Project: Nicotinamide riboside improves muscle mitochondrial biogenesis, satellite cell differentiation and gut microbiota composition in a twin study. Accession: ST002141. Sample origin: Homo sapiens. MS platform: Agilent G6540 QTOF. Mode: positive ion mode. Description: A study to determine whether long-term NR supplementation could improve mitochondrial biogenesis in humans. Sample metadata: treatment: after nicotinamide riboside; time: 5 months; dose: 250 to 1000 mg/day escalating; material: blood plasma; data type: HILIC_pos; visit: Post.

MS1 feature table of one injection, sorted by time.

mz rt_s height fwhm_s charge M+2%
586.232 90 8.8e2 4 - -
1001.656 90 8.2e2 4 - -
330.225 90 5.7e2 3 - -
220.133 90 5.5e2 4 - -
300.201 90 4.2e2 5 - -
540.307 90 4.0e2 8 - -
557.442 90 3.9e2 6 - -
532.281 90 8.1e2 5 - -
168.120 90 7.5e2 10 - -
976.645 90 6.5e2 2 - -
208.134 90 6.4e2 6 - -
257.223 90 5.4e2 14 - -
651.280 90 5.2e2 5 - -
422.348 90 4.8e2 13 - -
385.352 90 4.0e2 6 - -
454.372 90 3.7e2 4 - -
504.307 91 1.1e3 3 - -
640.316 91 1.0e3 4 - -
195.148 91 5.8e2 5 - -
440.383 91 5.3e2 32 - -
224.128 91 5.0e2 6 - -
435.177 91 4.8e2 13 - -
309.114 91 4.3e2 5 - -
492.309 92 2.0e3 5 1 -
480.308 92 1.8e3 4 1 -
632.184 92 9.0e2 4 - -
711.101 92 8.8e2 4 - -
630.183 92 8.0e2 4 - -
428.333 92 6.1e2 3 - -
136.049 92 5.2e2 5 - -
1206.432 92 4.6e2 2 - -
532.435 92 3.9e2 6 - -
266.139 92 1.8e3 3 - -
154.061 92 1.3e3 4 - -
273.084 92 1.3e3 2 - -
351.264 92 1.0e3 4 - -
234.222 92 8.0e2 12 - -
175.001 92 7.5e2 4 - -
813.007 92 5.4e2 2 - -
208.170 92 4.9e2 19 - -
429.338 92 4.6e2 5 - -
713.100 92 4.5e2 4 - -
116.071 92 3.9e2 3 - -
746.562 92 3.7e2 15 - -
159.028 93 1.7e3 3 - -
709.100 93 6.0e2 3 - -
780.553 93 4.9e2 23 - -
382.376 93 4.1e2 7 - -
604.154 93 7.0e2 2 - -
391.342 93 6.0e2 12 - -
538.536 93 5.5e2 19 - -
675.679 93 4.0e2 4 - -
665.460 93 4.0e2 8 - -
72.080 93 3.9e2 4 - -
480.344 94 1.4e3 5 1 -
188.071 94 9.2e2 4 - -
336.320 94 8.9e2 7 - -
203.064 94 8.7e2 7 - -
199.127 94 6.7e2 7 - -
602.156 94 6.5e2 3 - -
450.300 94 6.2e2 4 - -
237.232 94 6.1e2 6 - -
131.162 94 5.9e2 7 - -
157.170 94 5.7e2 8 - -
434.201 94 5.0e2 2 - -
506.265 95 1.4e3 4 - -
935.613 95 1.3e3 2 - -
227.175 95 1.2e3 12 - -
428.338 95 9.6e2 23 - -
243.135 95 7.7e2 10 - -
312.157 95 6.6e2 21 - -
347.316 95 6.1e2 6 - -
515.415 95 5.3e2 7 - -
289.294 95 5.0e2 14 - -
707.494 95 4.8e2 8 - -
210.159 95 4.8e2 9 - -
809.586 95 4.4e2 6 - -
312.325 96 1.1e3 31 - -
229.198 96 6.5e2 12 - -
702.533 96 5.2e2 10 - -
557.197 96 4.8e2 5 - -
162.127 96 4.8e2 18 - -
540.367 96 4.5e2 4 - -
62.929 96 4.5e2 7 - -
346.135 96 4.3e2 6 - -
111.092 97 5.1e2 13 - -
243.207 97 4.8e2 14 - -
586.231 97 4.7e2 3 - -
710.207 97 4.7e2 14 - -
210.163 97 3.8e2 4 - -
615.488 97 6.5e2 30 - -
374.990 97 4.5e2 2 - -
90.935 97 4.3e2 5 - -
152.101 97 3.9e2 3 - -
257.149 98 7.8e2 4 - -
364.142 98 6.4e2 19 - -
585.229 98 5.1e2 9 - -
466.293 98 1.2e3 5 1 -
454.333 98 1.0e3 2 - -
199.129 98 6.6e2 20 - -
